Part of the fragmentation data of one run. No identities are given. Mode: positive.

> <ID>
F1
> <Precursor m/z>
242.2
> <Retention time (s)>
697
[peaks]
    73.2,80
    121.9,68
    135.0,91
    151.0,128
    170.2,81
    172.3,93
    182.4,116
    183.0,102
    186.2,92
    197.1,999
    198.1,100
    201.0,583
    206.8,205
    214.5,242
    216.0,97
    224.1,514
    225.2,207
    242.2,391

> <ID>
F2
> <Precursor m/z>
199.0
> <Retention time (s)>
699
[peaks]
    68.9,387
    80.9,511
    82.9,850
    92.9,339
    95.0,409
    97.0,811
    100.0,257
    107.0,425
    111.0,306
    113.9,295
    121.0,427
    128.1,273
    135.0,339
    157.9,690
    180.0,276
    181.1,646
    182.1,328
    199.2,999

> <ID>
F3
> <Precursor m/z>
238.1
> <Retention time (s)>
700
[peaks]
    87.7,114
    125.0,88
    156.0,130
    174.1,144
    175.1,94
    180.9,56
    182.0,60
    188.2,95
    191.3,130
    192.0,46
    193.1,999
    197.0,141
    217.0,141
    217.7,59
    220.2,325
    221.1,473
    238.3,507

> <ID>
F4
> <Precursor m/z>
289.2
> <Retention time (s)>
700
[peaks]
    105.2,69
    145.3,194
    155.8,106
    204.6,121
    210.0,66
    218.0,72
    227.0,90
    229.1,62
    243.2,258
    244.1,202
    246.0,85
    247.9,489
    252.4,153
    254.4,64
    259.1,69
    271.1,999
    280.7,119
    288.8,95

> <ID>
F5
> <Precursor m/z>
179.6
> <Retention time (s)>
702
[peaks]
    107.0,44
    121.0,60
    133.2,96
    137.0,60
    137.9,43
    151.1,43
    159.0,999
    161.0,124
    162.0,106
    167.8,468
    170.5,80

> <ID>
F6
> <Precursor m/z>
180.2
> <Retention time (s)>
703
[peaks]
    88.0,59
    90.2,99
    133.9,102
    138.2,105
    148.0,52
    152.1,104
    158.9,999
    159.5,578
    160.2,98
    162.0,318
    162.9,234
    163.4,42
    165.2,42
    167.8,565
    168.6,154
    176.4,60
    180.1,309

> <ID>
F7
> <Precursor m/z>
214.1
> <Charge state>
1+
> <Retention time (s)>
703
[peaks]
    81.1,114
    95.1,101
    109.0,240
    119.1,104
    155.1,156
    156.0,114
    168.9,448
    170.9,206
    173.4,296
    174.0,445
    183.2,184
    187.1,196
    193.9,150
    195.3,149
    197.0,945
    197.9,999
    203.3,105
    205.5,315

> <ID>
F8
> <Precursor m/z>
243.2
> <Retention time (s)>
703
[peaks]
    197.1,50
    198.1,999
    201.1,63
    201.9,47
    225.0,236
    234.0,75
    243.2,112

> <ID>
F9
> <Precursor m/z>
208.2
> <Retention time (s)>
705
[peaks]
    148.0,75
    149.1,168
    166.9,999
    180.0,41
    184.9,50
    190.0,78
    191.0,141

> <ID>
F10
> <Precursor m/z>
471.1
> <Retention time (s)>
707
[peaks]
    185.0,368
    309.1,999
    310.0,101
    397.7,65
    425.1,51
    447.3,41
    452.4,40
    453.2,148

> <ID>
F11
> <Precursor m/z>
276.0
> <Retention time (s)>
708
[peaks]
    194.1,49
    234.8,999
    252.6,56
    255.6,99
    257.3,49
    258.0,289
    258.7,74
    259.3,124
    267.4,70
    276.3,69

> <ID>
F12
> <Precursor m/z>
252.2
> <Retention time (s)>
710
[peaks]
    168.4,77
    193.2,55
    196.1,75
    202.2,79
    207.1,352
    211.0,496
    224.1,46
    225.0,96
    231.7,69
    234.0,310
    235.0,999
    236.2,72
    243.2,47
    252.2,554

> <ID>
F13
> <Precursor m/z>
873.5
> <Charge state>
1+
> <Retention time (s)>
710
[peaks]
    685.6,71
    767.1,49
    812.0,22
    854.8,107
    856.3,300
    873.4,999

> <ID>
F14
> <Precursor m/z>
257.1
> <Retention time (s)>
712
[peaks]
    130.1,71
    135.2,115
    141.0,79
    145.2,89
    168.8,110
    197.0,534
    205.0,68
    211.1,527
    213.3,73
    216.0,999
    221.1,255
    222.2,66
    228.7,122
    233.8,273
    236.3,132
    239.1,723
    240.0,197
    257.1,659

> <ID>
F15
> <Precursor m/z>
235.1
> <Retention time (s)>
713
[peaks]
    100.9,531
    144.9,51
    175.1,40
    179.0,999
    193.9,806
    214.6,78
    217.0,170
    218.2,170
    222.8,41
    235.1,73

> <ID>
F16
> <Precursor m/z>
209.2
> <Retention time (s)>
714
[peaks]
    72.0,59
    105.0,30
    127.0,582
    135.2,57
    150.0,57
    163.0,65
    163.9,40
    168.0,100
    173.1,58
    176.9,52
    180.9,69
    184.9,36
    189.2,56
    191.1,534
    191.9,34
    194.3,42
    197.4,63
    209.2,999

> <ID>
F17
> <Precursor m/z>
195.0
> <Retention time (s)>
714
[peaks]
    58.0,49
    88.9,122
    133.1,90
    134.9,205
    138.1,41
    153.9,999
    177.0,145
    195.2,72

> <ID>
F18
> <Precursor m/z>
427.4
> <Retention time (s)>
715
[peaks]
    128.9,248
    146.9,45
    148.9,111
    269.1,999
    287.1,497
    315.3,120
    367.0,52
    381.0,83
    385.9,52
    405.8,48
    409.2,191
    416.6,63
    417.5,69
    418.6,74

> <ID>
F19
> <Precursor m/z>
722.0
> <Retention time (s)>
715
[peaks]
    471.6,68
    575.0,999
    629.1,47
    646.9,282
    702.8,48
    703.3,64
    713.3,64

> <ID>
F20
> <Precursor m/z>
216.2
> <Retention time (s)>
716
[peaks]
    114.0,70
    154.1,87
    165.9,46
    170.1,83
    170.9,234
    173.1,72
    174.9,544
    188.1,53
    195.2,89
    197.9,999
    199.1,254
    216.1,624

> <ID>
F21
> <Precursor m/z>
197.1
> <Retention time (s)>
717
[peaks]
    135.0,631
    155.9,80
    161.1,121
    179.1,999

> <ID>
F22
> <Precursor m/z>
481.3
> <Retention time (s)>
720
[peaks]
    371.1,50
    418.0,43
    435.2,49
    445.0,64
    450.2,80
    450.8,43
    458.7,123
    459.2,51
    463.1,132
    464.1,53
    472.6,999
    473.4,100
    474.4,65
    481.3,42

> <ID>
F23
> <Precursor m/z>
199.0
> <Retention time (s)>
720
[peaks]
    68.9,372
    71.9,125
    79.0,162
    80.9,283
    82.9,553
    85.9,137
    93.0,242
    95.0,336
    96.9,599
    100.1,265
    107.0,374
    111.0,242
    114.0,154
    121.0,268
    157.9,805
    163.1,163
    181.0,269
    199.1,999

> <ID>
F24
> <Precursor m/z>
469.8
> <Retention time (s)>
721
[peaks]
    276.0,50
    319.9,50
    447.3,59
    460.2,330
    461.1,999
    461.8,319

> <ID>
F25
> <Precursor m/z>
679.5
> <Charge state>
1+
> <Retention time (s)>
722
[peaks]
    322.3,185
    435.4,196
    548.4,321
    566.5,56
    661.5,999

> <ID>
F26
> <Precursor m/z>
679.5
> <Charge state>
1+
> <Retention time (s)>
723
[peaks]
    209.1,49
    322.1,161
    322.9,50
    435.3,308
    436.5,91
    547.9,43
    548.5,383
    549.4,210
    566.4,48
    661.5,999
    662.4,682

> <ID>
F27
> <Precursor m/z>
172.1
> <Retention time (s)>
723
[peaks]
    71.9,41
    88.9,234
    89.9,84
    125.9,324
    144.1,42
    151.6,90
    155.0,999
    172.1,107

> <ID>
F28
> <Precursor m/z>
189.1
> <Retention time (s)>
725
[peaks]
    115.0,52
    147.9,999
    165.9,64
    168.1,43
    171.2,667
    176.8,66
    179.9,85
    189.2,108

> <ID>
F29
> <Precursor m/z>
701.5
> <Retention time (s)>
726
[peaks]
    344.5,34
    362.5,17
    365.2,16
    475.4,30
    480.2,32
    586.1,10
    588.4,41
    631.1,21
    639.8,50
    643.4,48
    646.9,26
    655.9,35
    665.3,137
    665.8,13
    682.9,10
    683.5,35
    686.7,24
    701.5,999

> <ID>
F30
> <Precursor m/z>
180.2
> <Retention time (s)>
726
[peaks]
    57.0,66
    87.9,252
    90.0,81
    95.9,171
    108.0,69
    120.1,67
    122.2,49
    136.2,98
    138.2,253
    152.2,190
    159.1,53
    159.6,546
    161.9,840
    163.2,358
    164.9,76
    167.9,179
    180.0,999
    180.5,82

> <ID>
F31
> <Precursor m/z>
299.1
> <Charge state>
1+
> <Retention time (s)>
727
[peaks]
    128.8,108
    135.0,261
    147.0,117
    164.9,999
    281.1,166

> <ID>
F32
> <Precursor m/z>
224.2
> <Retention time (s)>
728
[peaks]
    164.9,114
    182.9,119
    207.1,999

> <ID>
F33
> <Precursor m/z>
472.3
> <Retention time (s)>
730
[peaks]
    155.2,156
    177.0,625
    199.0,734
    211.8,100
    221.1,999
    239.2,88
    243.2,608
    265.0,387
    265.6,108
    287.0,258
    309.1,223
    383.0,124
    427.5,99
    428.2,264
    441.6,87
    450.2,352
    455.0,91
    462.7,109

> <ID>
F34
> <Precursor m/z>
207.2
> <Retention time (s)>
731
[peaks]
    89.0,177
    133.0,591
    145.0,230
    147.1,52
    151.0,999
    165.0,67
    189.0,144

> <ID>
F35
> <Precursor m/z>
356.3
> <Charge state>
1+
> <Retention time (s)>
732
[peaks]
    123.1,999
    139.0,42
    154.1,327
    185.0,330
    236.3,48
    250.8,40
    279.1,112
    310.4,226
    314.9,76
    320.4,199
    321.2,81
    335.6,74
    337.7,63
    338.4,165

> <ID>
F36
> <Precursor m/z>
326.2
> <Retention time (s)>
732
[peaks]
    258.9,61
    269.1,83
    269.6,65
    270.3,339
    281.3,43
    284.2,73
    285.1,40
    290.2,52
    291.1,56
    297.9,56
    308.0,249
    309.2,999
    326.1,79

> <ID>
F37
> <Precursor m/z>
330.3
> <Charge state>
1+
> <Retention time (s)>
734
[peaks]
    264.2,352
    276.2,578
    282.1,105
    294.2,999
    312.1,841

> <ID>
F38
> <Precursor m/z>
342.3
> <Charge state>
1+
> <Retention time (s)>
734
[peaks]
    123.0,220
    140.1,951
    158.0,65
    216.0,172
    222.9,64
    261.1,174
    265.2,100
    270.2,119
    271.2,77
    289.1,92
    297.1,196
    301.1,156
    302.4,175
    306.4,326
    314.2,119
    324.1,999
    325.0,163
    342.1,254

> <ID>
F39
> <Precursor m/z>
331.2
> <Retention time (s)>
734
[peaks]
    132.9,11
    247.3,10
    264.5,19
    265.3,64
    271.0,15
    273.2,16
    276.1,16
    277.2,167
    283.0,11
    285.1,21
    294.2,55
    295.3,254
    312.1,38
    313.2,226
    331.2,999

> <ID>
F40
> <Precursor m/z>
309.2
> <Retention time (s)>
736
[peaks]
    101.1,50
    115.0,181
    116.9,999
    174.3,71
    174.9,881
    193.1,320
    233.1,463
    241.2,41
    251.0,306
    267.9,56
    273.0,92
    290.1,242
    291.0,383
    291.9,51
    300.1,44
    309.2,154

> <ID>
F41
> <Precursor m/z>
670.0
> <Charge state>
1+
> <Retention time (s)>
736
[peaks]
    211.0,48
    257.0,194
    438.0,72
    480.8,46
    505.0,89
    523.0,999
    583.4,57
    595.0,214
    651.0,86
    652.8,64

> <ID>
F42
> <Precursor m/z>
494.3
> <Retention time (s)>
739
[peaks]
    155.1,859
    177.1,873
    198.9,478
    221.0,999
    239.1,176
    243.0,547
    265.1,692
    283.2,136
    309.2,162
    353.2,167
    362.2,108
    415.3,157
    441.1,556
    450.0,217
    472.1,375
    476.0,214
    482.7,105
    485.6,136

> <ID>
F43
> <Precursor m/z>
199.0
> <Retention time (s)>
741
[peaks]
    68.9,327
    78.9,154
    80.9,317
    82.9,570
    86.0,129
    93.0,304
    95.0,291
    96.9,480
    100.0,206
    106.9,361
    110.9,252
    114.0,214
    121.0,424
    125.0,136
    128.1,186
    157.9,572
    181.0,206
    199.1,999

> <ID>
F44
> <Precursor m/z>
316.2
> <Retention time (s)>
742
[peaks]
    128.8,64
    131.0,166
    165.9,60
    171.0,231
    185.3,108
    210.8,286
    245.1,488
    253.1,148
    255.1,117
    263.2,839
    274.8,148
    275.7,89
    280.1,60
    280.9,999
    284.0,88
    288.2,107
    297.9,242
    298.8,242

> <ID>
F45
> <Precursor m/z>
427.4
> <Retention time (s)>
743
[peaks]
    129.0,448
    201.1,52
    249.2,48
    251.2,92
    265.1,49
    268.4,273
    269.0,999
    281.3,49
    287.0,408
    367.2,56
    370.1,46
    376.6,59
    384.0,42
    385.3,55
    389.0,70
    391.1,66
    409.2,144
    418.3,50

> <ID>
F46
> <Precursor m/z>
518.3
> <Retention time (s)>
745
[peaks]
    177.2,42
    221.1,47
    229.5,52
    280.7,52
    295.5,119
    317.5,51
    353.0,53
    356.0,42
    390.4,94
    436.6,69
    458.9,68
    466.2,50
    482.9,70
    486.9,41
    500.2,208
    501.7,65
    509.2,179
    509.8,999

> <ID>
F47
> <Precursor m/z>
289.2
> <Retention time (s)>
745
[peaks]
    117.0,90
    145.0,185
    150.9,54
    163.1,66
    167.0,53
    195.0,277
    196.1,195
    221.2,89
    229.1,178
    233.1,53
    243.1,57
    247.9,295
    253.3,167
    258.0,73
    271.0,327
    271.7,270
    279.7,177
    289.3,999

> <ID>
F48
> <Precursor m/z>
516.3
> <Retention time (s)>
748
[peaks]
    154.9,120
    176.9,639
    199.1,566
    221.0,999
    239.3,214
    243.0,593
    243.5,110
    265.2,328
    287.1,119
    309.2,103
    362.3,89
    397.3,107
    462.7,111
    472.1,730
    485.1,118
    494.1,361
    498.3,341
    499.2,141

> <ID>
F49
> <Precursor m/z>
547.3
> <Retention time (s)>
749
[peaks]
    177.1,110
    265.3,61
    309.1,232
    352.9,79
    376.2,64
    397.0,86
    419.4,123
    442.3,76
    502.7,64
    511.4,76
    516.3,339
    524.3,82
    525.0,646
    529.6,65
    536.3,89
    538.6,999
    539.3,77
    541.3,67

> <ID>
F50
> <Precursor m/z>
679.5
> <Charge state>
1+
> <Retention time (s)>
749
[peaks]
    209.2,51
    226.1,56
    336.2,92
    435.2,176
    452.4,52
    453.3,48
    661.4,999
    662.7,60

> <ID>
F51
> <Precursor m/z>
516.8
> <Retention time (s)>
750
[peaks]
    154.9,80
    177.0,841
    199.0,501
    199.7,118
    221.1,999
    221.8,95
    243.1,672
    243.7,120
    264.9,208
    283.1,69
    308.6,108
    353.2,86
    371.4,63
    441.1,144
    472.1,172
    494.4,277
    498.5,137
    499.4,64

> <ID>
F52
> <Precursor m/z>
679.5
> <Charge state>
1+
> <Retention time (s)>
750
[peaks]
    336.1,70
    435.3,184
    436.3,82
    452.4,42
    453.4,60
    661.5,999
    662.5,557

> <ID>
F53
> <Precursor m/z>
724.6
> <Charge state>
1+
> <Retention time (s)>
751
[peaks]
    576.9,251
    578.0,53
    678.9,73
    679.5,999
    705.9,121

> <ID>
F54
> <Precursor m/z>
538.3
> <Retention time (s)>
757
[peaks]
    177.2,215
    199.1,626
    221.0,999
    221.7,76
    243.1,842
    265.0,793
    287.0,199
    308.1,93
    308.9,482
    353.2,97
    419.3,92
    428.4,81
    472.1,143
    494.2,408
    503.4,99
    515.9,127
    517.7,107
    520.3,101

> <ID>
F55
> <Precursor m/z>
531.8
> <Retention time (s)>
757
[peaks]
    177.1,383
    221.0,432
    229.5,525
    236.5,891
    243.2,332
    252.1,304
    258.6,999
    273.2,278
    280.5,276
    308.6,287
    317.5,437
    324.5,273
    487.7,521
    495.1,271
    503.0,399
    513.2,477
    514.7,269
    523.2,447

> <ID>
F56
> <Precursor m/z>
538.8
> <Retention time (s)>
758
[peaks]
    177.0,885
    199.0,527
    199.6,256
    221.0,999
    243.1,756
    265.1,264
    283.1,131
    308.9,200
    352.9,228
    371.1,122
    396.8,310
    441.2,152
    450.1,167
    485.2,210
    494.1,208
    516.1,800
    516.7,180
    520.4,120

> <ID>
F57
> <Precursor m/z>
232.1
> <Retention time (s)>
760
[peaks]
    88.8,135
    106.9,999
    170.1,310
    174.1,47

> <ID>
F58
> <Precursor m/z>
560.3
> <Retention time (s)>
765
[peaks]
    168.1,143
    176.9,826
    199.1,999
    221.0,950
    242.9,650
    265.1,911
    308.5,338
    309.1,226
    392.7,156
    419.3,141
    441.2,158
    494.0,186
    507.0,129
    514.5,164
    516.3,507
    529.2,183
    538.3,203
    542.2,164

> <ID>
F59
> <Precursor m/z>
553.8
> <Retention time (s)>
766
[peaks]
    177.1,661
    229.5,729
    236.5,795
    251.4,446
    265.4,460
    273.6,527
    295.6,999
    308.3,643
    312.0,532
    315.6,496
    322.8,456
    324.2,440
    458.8,977
    492.3,512
    532.2,420
    535.1,810
    536.1,638
    545.1,456

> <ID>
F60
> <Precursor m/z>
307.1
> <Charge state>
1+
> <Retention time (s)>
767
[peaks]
    182.9,83
    184.9,224
    186.0,12
    197.0,13
    262.0,31
    263.1,38
    275.1,20
    277.1,203
    278.1,27
    288.9,41
    290.1,13
    307.1,999

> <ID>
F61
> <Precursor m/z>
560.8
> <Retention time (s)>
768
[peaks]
    177.1,557
    199.0,699
    221.0,999
    221.6,196
    243.1,953
    265.0,602
    287.2,269
    308.8,214
    353.2,335
    374.8,201
    397.5,160
    479.0,166
    485.1,263
    516.5,207
    529.3,386
    532.3,158
    538.2,346
    542.3,199

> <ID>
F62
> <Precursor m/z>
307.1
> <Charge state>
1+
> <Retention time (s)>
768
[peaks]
    183.0,118
    184.0,23
    185.0,348
    186.0,57
    197.0,31
    262.0,53
    263.2,63
    264.1,18
    275.1,24
    277.1,295
    278.1,91
    290.1,19
    307.1,999

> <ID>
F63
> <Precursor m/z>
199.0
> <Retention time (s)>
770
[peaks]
    68.9,289
    72.0,175
    80.9,264
    82.9,650
    85.9,148
    92.9,241
    94.9,423
    96.9,736
    100.0,207
    107.0,304
    111.0,287
    114.0,217
    121.0,430
    125.1,139
    128.1,146
    157.9,646
    180.1,145
    199.1,999

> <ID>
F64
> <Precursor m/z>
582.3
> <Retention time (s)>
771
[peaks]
    177.0,555
    199.2,370
    221.2,724
    243.1,999
    264.4,188
    265.0,280
    327.3,181
    353.3,211
    397.0,337
    441.4,182
    529.3,150
    536.3,139
    538.4,229
    547.4,153
    563.4,132
    564.0,270
    570.6,203
    573.5,174

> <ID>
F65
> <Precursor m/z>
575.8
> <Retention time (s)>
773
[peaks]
    199.0,381
    221.1,944
    228.8,690
    239.4,352
    250.3,343
    258.7,999
    273.7,859
    367.3,376
    411.3,501
    457.6,926
    494.0,362
    522.2,449
    525.0,415
    531.7,628
    540.0,517
    557.2,434
    559.3,514
    567.2,768

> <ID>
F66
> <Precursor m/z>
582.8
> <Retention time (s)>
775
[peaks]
    177.2,420
    198.9,749
    199.7,119
    221.1,999
    243.0,691
    265.1,197
    270.1,88
    331.2,129
    484.9,86
    486.6,207
    494.1,202
    503.7,89
    516.0,337
    530.4,212
    538.3,393
    560.3,250
    564.8,370
    565.5,95

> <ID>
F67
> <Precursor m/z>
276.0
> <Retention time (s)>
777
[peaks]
    129.9,124
    188.8,171
    190.9,53
    192.3,78
    207.2,86
    212.1,176
    215.0,153
    219.2,41
    229.1,64
    230.2,159
    231.0,132
    234.3,97
    234.9,999
    248.4,103
    257.0,185
    258.2,171
    258.9,40
    276.3,81

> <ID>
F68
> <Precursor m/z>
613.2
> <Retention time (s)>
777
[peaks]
    221.0,931
    251.7,739
    264.9,511
    271.1,479
    273.7,309
    389.9,342
    397.2,286
    471.6,290
    498.4,335
    499.2,300
    547.2,385
    559.4,400
    567.9,999
    568.7,304
    582.4,688
    590.7,665
    595.1,286
    604.8,467

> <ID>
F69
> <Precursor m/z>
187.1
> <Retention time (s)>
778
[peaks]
    87.9,130
    97.0,143
    114.8,309
    124.8,410
    130.2,181
    130.9,53
    142.9,274
    145.8,999
    164.0,73
    169.1,217
    187.1,152

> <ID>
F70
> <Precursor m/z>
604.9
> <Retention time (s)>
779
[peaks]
    177.0,143
    199.2,210
    221.1,999
    243.1,762
    265.1,563
    287.0,103
    309.0,265
    330.9,118
    353.1,281
    441.2,93
    532.3,111
    538.6,100
    552.2,134
    560.7,201
    582.3,276
    582.9,162
    586.2,144
    587.2,132

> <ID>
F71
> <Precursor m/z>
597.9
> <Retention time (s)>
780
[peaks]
    214.6,999
    228.8,229
    229.6,403
    250.2,321
    265.2,228
    279.3,497
    297.4,544
    302.6,406
    327.2,241
    411.3,311
    502.7,685
    526.7,221
    544.9,465
    546.8,259
    553.5,387
    562.4,262
    569.5,258
    579.1,771

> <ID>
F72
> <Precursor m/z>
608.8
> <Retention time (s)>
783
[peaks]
    210.0,675
    232.1,967
    298.0,497
    305.2,307
    383.8,279
    425.4,365
    481.6,310
    521.3,414
    534.2,362
    547.1,683
    549.3,561
    564.3,290
    573.1,999
    578.3,585
    581.5,304
    590.4,649
    591.1,265
    600.2,528

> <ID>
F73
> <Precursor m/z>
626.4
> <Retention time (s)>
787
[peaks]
    198.7,291
    221.3,621
    243.4,679
    287.2,409
    309.2,428
    396.2,198
    397.5,259
    439.3,343
    440.4,300
    441.0,528
    468.3,341
    563.0,257
    582.3,999
    594.2,436
    604.0,908
    607.4,211
    608.4,292
    609.3,504

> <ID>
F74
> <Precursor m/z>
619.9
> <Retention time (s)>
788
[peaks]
    206.0,263
    221.2,856
    236.7,671
    249.9,999
    251.3,286
    303.4,543
    311.1,281
    316.7,377
    450.4,337
    455.5,419
    482.2,339
    537.4,804
    558.6,401
    575.7,294
    582.6,325
    597.8,911
    601.4,262
    610.7,537

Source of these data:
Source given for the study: sea water
Mass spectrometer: TSQ Vantage (Thermo Scientific)
Sample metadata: material: surface seawater; setting: coastal bay, surface water; method: reverse phase LC, TSQ Vantage SRM, ESI
Data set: MetaboLights MTBLS293 - GNPS Metabolites from surface seawater collected in Narragansett Bay
